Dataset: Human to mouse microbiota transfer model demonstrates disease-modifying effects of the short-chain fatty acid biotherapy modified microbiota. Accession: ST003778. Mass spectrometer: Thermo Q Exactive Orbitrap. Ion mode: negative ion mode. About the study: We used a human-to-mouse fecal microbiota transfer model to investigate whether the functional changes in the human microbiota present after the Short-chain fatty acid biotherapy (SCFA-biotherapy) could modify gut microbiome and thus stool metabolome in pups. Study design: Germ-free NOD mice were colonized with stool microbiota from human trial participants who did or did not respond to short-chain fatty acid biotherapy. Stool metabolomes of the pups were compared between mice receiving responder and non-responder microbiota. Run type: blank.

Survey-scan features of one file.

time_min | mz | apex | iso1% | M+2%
3.32 | 265.147 | 5.9e5 | - | -
3.32 | 311.099 | 1.8e5 | - | -
3.37 | 283.264 | 1.1e7 | 21 | 3
3.37 | 250.144 | 2.5e6 | 16 | -
3.37 | 239.067 | 5.2e5 | - | -
3.37 | 269.248 | 2.4e5 | - | -
3.37 | 185.105 | 1.8e5 | - | -
3.38 | 94.980 | 1.2e6 | - | -
3.38 | 281.248 | 1.1e6 | 21 | -
3.40 | 255.233 | 1.5e7 | 18 | -
3.46 | 257.239 | 2.9e5 | - | -
3.48 | 227.201 | 1.6e6 | 16 | -
3.48 | 277.217 | 1.9e5 | - | -
3.49 | 96.970 | 3.3e5 | - | -
3.49 | 239.128 | 3.2e5 | - | -
3.52 | 213.186 | 4.3e5 | - | -
3.55 | 236.105 | 3.9e5 | - | -
3.57 | 199.170 | 5.7e6 | 16 | -
3.57 | 741.496 | 1.9e5 | - | -
3.60 | 106.041 | 6.5e5 | - | -
3.60 | 221.155 | 5.0e5 | - | -
3.60 | 299.201 | 3.8e5 | - | -
3.60 | 535.289 | 2.2e5 | - | -
3.61 | 94.980 | 1.3e6 | - | -
3.61 | 233.154 | 3.0e5 | - | -
3.64 | 301.217 | 2.1e5 | - | -
3.66 | 220.146 | 1.5e6 | - | -
3.67 | 185.154 | 4.9e5 | - | -
3.67 | 236.173 | 3.4e5 | - | -
3.75 | 171.139 | 2.3e6 | 13 | -
3.75 | 235.170 | 1.6e6 | - | -
3.77 | 94.980 | 1.3e6 | - | -
3.80 | 106.041 | 9.0e5 | - | -
3.84 | 157.123 | 1.7e7 | 9 | -
3.89 | 107.036 | 1.8e5 | - | -
3.95 | 177.092 | 3.0e5 | - | -
4.01 | 143.107 | 1.7e6 | 10 | -
4.01 | 226.181 | 2.4e5 | - | -
4.04 | 94.980 | 1.5e6 | - | -
4.12 | 94.980 | 1.5e6 | - | -
4.18 | 242.176 | 2.1e6 | 15 | -
4.18 | 264.160 | 2.1e5 | - | -
4.20 | 106.041 | 2.0e6 | - | -
4.20 | 107.036 | 4.8e5 | - | -
4.20 | 109.040 | 4.2e5 | - | -
4.20 | 116.934 | 2.1e5 | - | -
4.30 | 219.175 | 2.7e6 | 17 | -
4.32 | 129.092 | 6.2e5 | - | -
4.37 | 106.041 | 8.0e5 | - | -
4.40 | 171.102 | 4.6e5 | - | -
4.41 | 205.159 | 2.8e5 | - | -
4.44 | 257.205 | 5.8e5 | - | -
4.44 | 228.160 | 3.0e5 | - | -
4.52 | 106.041 | 1.7e6 | - | -
4.55 | 516.329 | 1.9e5 | - | -
4.57 | 154.087 | 2.0e5 | - | -
4.58 | 451.328 | 2.7e6 | 31 | -
4.60 | 514.324 | 3.2e6 | 31 | -
4.61 | 487.305 | 9.9e5 | 34 | 37
4.61 | 237.124 | 8.9e5 | - | -
4.61 | 115.076 | 7.4e5 | - | -
4.61 | 112.985 | 5.2e5 | - | -
4.63 | 242.186 | 1.5e6 | - | -
4.63 | 214.145 | 3.2e5 | - | -
4.63 | 157.087 | 1.9e5 | - | -
4.64 | 298.190 | 1.1e6 | 27 | -
4.64 | 597.385 | 5.8e5 | 36 | -
4.70 | 226.164 | 3.7e5 | - | -
4.70 | 103.040 | 1.9e5 | - | -
4.72 | 288.156 | 2.2e5 | - | -
4.83 | 106.041 | 9.0e5 | - | -
4.83 | 109.040 | 6.6e5 | - | -
4.83 | 105.936 | 3.5e5 | - | -
4.83 | 172.958 | 3.1e5 | - | -
4.83 | 134.865 | 1.9e5 | - | -
4.87 | 171.102 | 2.8e5 | - | -
4.89 | 257.205 | 2.8e5 | - | -
4.91 | 185.105 | 1.2e6 | 23 | -
4.91 | 242.186 | 1.1e6 | - | -
4.91 | 115.076 | 5.5e5 | - | -
4.91 | 393.200 | 2.1e5 | - | -
4.92 | 371.218 | 4.7e6 | 20 | -
4.92 | 487.304 | 3.1e5 | - | -
4.94 | 90.971 | 4.9e5 | - | -
4.95 | 222.915 | 4.7e5 | - | -
4.97 | 227.167 | 3.5e5 | - | -
4.97 | 288.886 | 1.9e5 | - | -
5.00 | 328.878 | 4.3e5 | - | -
5.01 | 156.943 | 4.5e5 | - | -
5.01 | 169.098 | 4.2e5 | - | -
5.11 | 94.980 | 1.7e6 | 4 | -
5.20 | 106.041 | 3.7e5 | - | -
5.32 | 94.980 | 1.7e6 | - | -
5.40 | 364.873 | 2.2e5 | - | -
5.46 | 500.817 | 2.4e5 | - | -
5.54 | 394.850 | 3.6e5 | - | -
5.54 | 434.842 | 2.0e5 | - | -
5.56 | 262.907 | 2.8e5 | - | -
5.56 | 344.877 | 2.8e5 | - | -
5.56 | 397.859 | 2.0e5 | - | -
5.56 | 417.854 | 1.8e5 | - | -
5.62 | 172.958 | 2.6e5 | - | -
5.63 | 311.891 | 2.2e5 | - | -
5.65 | 291.895 | 3.0e5 | - | -
5.73 | 94.980 | 1.7e6 | - | -
5.74 | 613.388 | 2.4e5 | - | -
5.76 | 268.924 | 2.7e5 | - | -
5.92 | 355.872 | 1.9e5 | - | -
5.93 | 416.841 | 3.6e5 | - | -
6.03 | 106.041 | 2.0e5 | - | -
6.03 | 484.849 | 1.9e5 | - | -
6.04 | 146.966 | 6.0e5 | - | -
6.07 | 112.985 | 6.4e5 | - | -
6.07 | 514.324 | 2.5e5 | - | -
6.10 | 312.914 | 7.2e5 | - | -
6.20 | 440.859 | 5.1e5 | - | -
6.23 | 347.885 | 4.2e5 | - | -
6.29 | 106.041 | 4.2e5 | - | -
6.37 | 367.881 | 2.9e5 | - | -
6.47 | 400.867 | 1.6e6 | - | -
6.48 | 334.896 | 1.5e6 | - | -
6.50 | 350.869 | 3.6e5 | - | -
6.54 | 456.833 | 1.9e5 | - | -
6.72 | 108.996 | 4.5e5 | - | -
6.72 | 506.831 | 4.3e5 | - | -
6.72 | 101.981 | 1.9e5 | - | -
6.81 | 612.795 | 2.9e5 | - | -
6.91 | 546.823 | 2.1e5 | - | -
6.95 | 294.903 | 1.3e6 | 5 | -
7.21 | 94.980 | 1.6e6 | - | -
7.25 | 256.236 | 6.8e5 | - | -
7.35 | 106.041 | 4.0e6 | - | -
7.35 | 236.105 | 6.7e5 | 13 | -
7.35 | 107.036 | 6.0e5 | - | -
7.35 | 91.030 | 3.3e5 | - | -
7.35 | 97.040 | 2.8e5 | - | -
7.35 | 111.056 | 2.4e5 | - | -
7.35 | 121.052 | 2.2e5 | - | -
7.35 | 138.067 | 2.0e5 | - | -
7.35 | 222.158 | 1.9e5 | - | -
7.38 | 228.204 | 2.9e5 | - | -
7.41 | 106.041 | 2.9e6 | - | -
7.41 | 107.036 | 4.9e5 | - | -
7.41 | 132.056 | 4.4e5 | - | -
7.41 | 145.052 | 3.1e5 | - | -
7.41 | 120.056 | 2.1e5 | - | -
7.41 | 133.052 | 2.0e5 | - | -
7.41 | 163.062 | 1.9e5 | - | -
7.43 | 255.233 | 3.8e6 | - | -
7.43 | 94.980 | 1.8e6 | - | -
7.44 | 284.267 | 2.9e5 | - | -
7.46 | 221.154 | 9.0e5 | - | -
7.46 | 235.121 | 3.4e5 | - | -
7.49 | 227.201 | 1.5e6 | - | -
7.49 | 283.264 | 1.4e6 | - | -
7.50 | 294.179 | 4.8e5 | - | -
7.52 | 112.985 | 6.2e5 | - | -
7.52 | 129.092 | 4.0e5 | - | -
7.53 | 235.170 | 1.9e5 | - | -
7.55 | 293.175 | 2.1e6 | - | -
7.55 | 137.024 | 3.9e5 | - | -
7.56 | 116.934 | 1.2e6 | - | -
7.56 | 143.107 | 8.0e5 | - | -
7.56 | 157.123 | 3.5e5 | - | -
7.56 | 221.082 | 3.1e5 | - | -
7.58 | 114.936 | 2.3e6 | - | -
7.58 | 199.170 | 4.7e5 | - | -
7.58 | 714.474 | 2.2e5 | - | -
7.59 | 154.087 | 1.5e6 | - | -
7.59 | 181.992 | 1.4e6 | - | -
7.59 | 171.102 | 5.9e5 | - | -
7.59 | 91.022 | 5.9e5 | - | -
7.59 | 193.050 | 4.2e5 | - | -
7.59 | 495.292 | 3.7e5 | - | -
7.59 | 130.931 | 3.3e5 | - | -
7.59 | 700.482 | 3.2e5 | - | -
7.61 | 451.328 | 2.7e7 | 27 | 5
7.61 | 94.980 | 1.8e6 | - | -
7.61 | 473.310 | 1.6e6 | 27 | -
7.61 | 527.344 | 7.9e5 | 27 | -
7.61 | 110.024 | 4.2e5 | - | -
7.61 | 227.092 | 3.3e5 | - | -
7.61 | 783.459 | 2.4e5 | - | -
7.62 | 225.161 | 1.9e7 | 14 | 4
7.62 | 513.329 | 1.4e7 | - | -
7.62 | 514.325 | 1.3e7 | 25 | 6
7.62 | 739.497 | 1.1e7 | 46 | 15
7.62 | 677.496 | 9.4e6 | 47 | 11
7.62 | 237.124 | 4.4e6 | 12 | -
7.62 | 385.234 | 2.8e6 | 27 | -
7.62 | 115.076 | 1.4e6 | - | -
7.62 | 753.512 | 6.9e5 | - | -
7.62 | 171.066 | 6.0e5 | - | -
7.62 | 288.156 | 5.8e5 | - | -
7.62 | 261.137 | 5.8e5 | - | -
7.62 | 152.071 | 4.4e5 | - | -
7.62 | 159.066 | 3.4e5 | - | -
7.62 | 242.176 | 3.3e5 | - | -
7.62 | 103.040 | 2.7e5 | - | -
7.62 | 92.065 | 2.5e5 | - | -
